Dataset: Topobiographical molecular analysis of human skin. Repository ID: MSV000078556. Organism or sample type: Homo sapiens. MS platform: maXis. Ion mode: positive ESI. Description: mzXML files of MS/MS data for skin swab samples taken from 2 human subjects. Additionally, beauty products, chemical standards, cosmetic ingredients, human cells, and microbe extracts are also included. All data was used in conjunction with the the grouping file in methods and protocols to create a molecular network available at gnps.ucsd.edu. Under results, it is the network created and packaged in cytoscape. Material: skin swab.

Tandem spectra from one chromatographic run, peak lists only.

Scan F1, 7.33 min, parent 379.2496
105.0346 6
177.0703 6
178.0780 3
203.0738 9
204.0807 23
206.0911 4
232.0752 31
233.0815 11
250.0863 100
251.0911 18

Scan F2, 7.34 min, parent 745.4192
95.0873 4
103.0772 4
232.0751 4
253.1899 3
271.1945 5
315.2171 5
319.2261 4
334.1639 4
341.2391 4
359.2495 5
379.2746 4
381.2752 4
384.1925 100
385.1936 26
386.1983 5
402.2048 8
465.2197 13
471.2330 4

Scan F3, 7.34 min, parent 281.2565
95.0850 33
107.0870 19
109.0990 36
111.1165 43
119.0844 21
121.1014 29
137.1340 22
139.1094 24
147.1188 29
151.1115 25
151.1482 23
161.1321 35
165.1284 28
165.1645 23
189.1635 19
243.2359 23
245.2256 100
263.2368 59

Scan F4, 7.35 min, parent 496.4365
133.0866 12
177.1126 8
283.1758 20
285.2789 10
329.3044 4
479.3950 100
480.3972 26
481.3998 4

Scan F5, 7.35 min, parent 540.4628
133.0863 10
141.1625 4
177.1115 16
197.2267 3
221.1379 5
239.1501 4
241.2578 5
265.1692 4
285.2772 9
286.2787 6
327.2037 13
328.2056 5
329.3069 6
435.3681 4
523.4205 100
524.4233 26
525.4291 6

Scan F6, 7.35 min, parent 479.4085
97.1026 11
125.1349 10
133.0865 100
141.1606 12
177.1116 53
195.1184 10
197.2285 12
221.1390 18
239.1452 14
239.1701 9
241.2534 9
265.1645 15
270.2458 11
283.1736 51
284.1744 9
285.2764 29
329.3029 22
443.3597 9

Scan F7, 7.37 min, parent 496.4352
133.0860 19
177.1125 13
178.1188 4
197.2234 4
221.1375 3
241.2543 7
265.1658 5
283.1751 31
284.1797 5
285.2796 14
329.3081 6
391.3417 4
435.3634 5
479.3949 100
480.3965 24
481.3985 9

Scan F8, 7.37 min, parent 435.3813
111.1133 13
113.1326 11
127.1491 10
133.0853 87
141.1642 14
142.1699 11
177.1131 66
195.1194 12
239.1484 100
240.1512 10
241.2541 10
285.2765 12
329.3010 15
391.3401 22
392.3463 11
399.3268 11
421.3567 12
433.3195 10

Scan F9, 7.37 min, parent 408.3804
133.0861 15
134.0892 3
151.0968 4
177.1124 10
195.1230 38
196.1257 5
197.2243 5
285.2770 4
391.3419 100
392.3468 34
393.3495 6

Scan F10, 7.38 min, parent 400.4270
111.0853 10
111.1188 9
123.1160 9
134.1065 9
175.0898 12
185.9936 9
199.1553 9
338.3765 13
352.3970 13
358.1982 9
362.2055 9
364.3975 9
379.1777 9
381.2519 13
381.3916 11
382.4029 100
383.4014 36
384.3256 9

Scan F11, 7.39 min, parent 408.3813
133.0858 12
151.0966 4
177.1107 10
195.1233 39
196.1245 3
197.2238 3
285.2790 7
391.3425 100
392.3448 28
393.3462 4

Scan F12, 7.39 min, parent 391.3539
97.1045 5
107.0710 7
111.1155 5
132.9371 4
133.0858 56
149.0211 7
151.0986 10
153.0921 4
167.9040 4
177.1125 30
190.9998 4
195.1234 100
196.1277 19
197.2244 9
251.0482 4
285.2732 7
347.3173 8
389.2674 8

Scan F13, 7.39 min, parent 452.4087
116.0601 4
131.0890 4
133.0844 16
134.0882 5
141.1648 5
144.0585 4
177.1113 15
197.2252 6
239.1470 43
241.1296 5
285.2841 8
286.2756 5
318.2215 4
393.3499 4
417.3384 4
435.3676 100
436.3709 34
437.3755 11

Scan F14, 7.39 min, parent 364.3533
89.0621 4
127.1488 5
133.0863 30
134.0888 5
141.1626 6
151.0961 100
152.0995 8
197.2256 10
198.2332 4
285.2766 11
286.2840 4
347.3149 81
348.3193 26
349.3185 5

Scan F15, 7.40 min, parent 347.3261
97.1006 11
111.1202 9
113.1341 8
117.0883 7
121.0782 8
126.1355 8
133.0850 37
134.0856 8
149.0600 8
151.0961 100
152.0989 9
161.1361 9
179.1328 8
197.2239 8
198.2363 7
223.1333 8
344.3109 8
345.1711 8

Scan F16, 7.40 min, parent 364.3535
107.0710 3
127.1489 4
133.0868 29
141.1642 4
151.0969 100
152.1003 9
197.2252 5
198.2360 5
242.2547 3
243.1003 4
285.2819 6
303.2874 4
337.1997 4
347.3148 80
348.3173 18
349.3161 4

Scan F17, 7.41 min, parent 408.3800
121.1000 8
125.1348 9
133.0865 21
151.1011 8
172.1415 15
177.1118 16
195.1219 37
196.1212 9
198.2360 9
235.2047 8
285.2758 15
295.1751 8
311.2587 8
347.3174 10
363.3415 8
391.3413 100
392.3456 18
393.3398 8

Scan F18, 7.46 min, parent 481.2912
99.0439 56
109.1013 44
130.0984 42
138.0901 68
155.1085 36
161.1285 53
165.1637 36
243.2366 38
246.1508 36
254.1441 36
283.1686 35
347.7133 36
370.7386 38
397.1986 68
443.3151 51
443.3577 57
466.3843 100
479.3434 60

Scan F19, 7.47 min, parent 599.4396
133.0850 35
141.1142 22
177.1648 23
214.1698 16
232.1350 21
261.2550 15
309.2780 100
310.2765 40
319.1952 20
333.1530 16
337.2057 23
365.1352 23
445.3293 16
509.7790 19
590.9099 29
596.4089 16
597.3561 36
597.4509 21

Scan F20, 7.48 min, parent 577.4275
109.1034 10
133.0899 12
261.1077 36
262.1155 14
309.2769 100
310.2897 43
313.2686 12
325.2097 12
337.1038 18
365.1320 12
414.0207 11
558.4641 10
568.8979 28
569.3936 14
571.2270 10
571.3761 12
571.8748 11
575.4094 15

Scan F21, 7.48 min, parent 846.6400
147.0833 6
164.1177 5
283.2638 100
284.2673 23
365.1324 7
457.2930 7
485.3399 6
533.1965 6
533.3527 6
573.8912 6
647.2561 6
812.9988 6
827.5759 6
829.5920 9
830.5948 8
832.5771 6
843.5848 7
844.5482 8

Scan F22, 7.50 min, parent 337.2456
111.1146 85
149.0224 100
151.0986 81
158.9954 89
182.8722 93
200.1496 81
246.3067 89
247.1062 81
249.1387 81
255.9825 81
277.2027 81
287.7146 96
319.2933 93
333.7095 85

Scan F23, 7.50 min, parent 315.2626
101.0581 13
105.0348 7
111.0435 36
129.0547 100
130.0588 10
147.0650 8
149.0603 19
213.1485 33
214.1511 5

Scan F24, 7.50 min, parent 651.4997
337.1042 39
337.2352 100
338.1090 10
338.2377 21
339.2408 3

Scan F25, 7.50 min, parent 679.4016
337.1033 16
337.2360 5
365.1356 100
366.1381 30
367.1428 5

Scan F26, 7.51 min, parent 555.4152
123.1146 8
174.0783 8
177.1088 9
203.1329 8
221.1389 9
254.1409 8
309.2789 100
310.2791 23
319.1477 8
363.2580 9
463.2410 9
499.3375 8
538.0002 9
546.8813 25
547.3829 15
547.8760 20
549.3636 25
553.3788 9

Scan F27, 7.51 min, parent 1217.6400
177.0895 40
188.1472 30
319.8478 30
329.0334 32
341.1930 33
386.8233 30
545.2529 35
547.2305 32
559.3054 40
641.3137 35
695.3625 28
745.3448 40
746.3571 30
773.4954 35
799.3880 61
841.4180 38
999.4916 29
1213.6671 100

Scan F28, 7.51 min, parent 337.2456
149.0246 100
151.0888 62
151.1464 59
159.0255 54
163.0802 62
204.8377 49
208.0773 49
209.1340 51
225.1813 56
233.2299 56
241.2006 54
251.1450 51
257.2484 62
276.2039 62
286.1721 69
310.7397 51
325.1930 62
335.2604 100

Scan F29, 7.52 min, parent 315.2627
101.0599 22
105.0334 32
105.0689 8
107.0715 10
111.0441 46
112.0501 7
129.0552 100
130.0571 23
147.0694 12
149.0596 67
150.0625 20
181.1609 7
193.1573 7
213.1483 42
214.1503 15
231.1564 9
262.8643 8
313.3633 10

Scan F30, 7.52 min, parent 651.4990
147.1167 12
187.0154 5
189.1659 5
239.0444 10
337.0224 26
337.1052 63
337.2325 18
338.0191 7
338.1079 20
338.2398 12
351.2257 6
393.0888 12
458.3444 5
581.2344 5
637.3030 100
638.3101 20
639.2985 5
649.4385 6
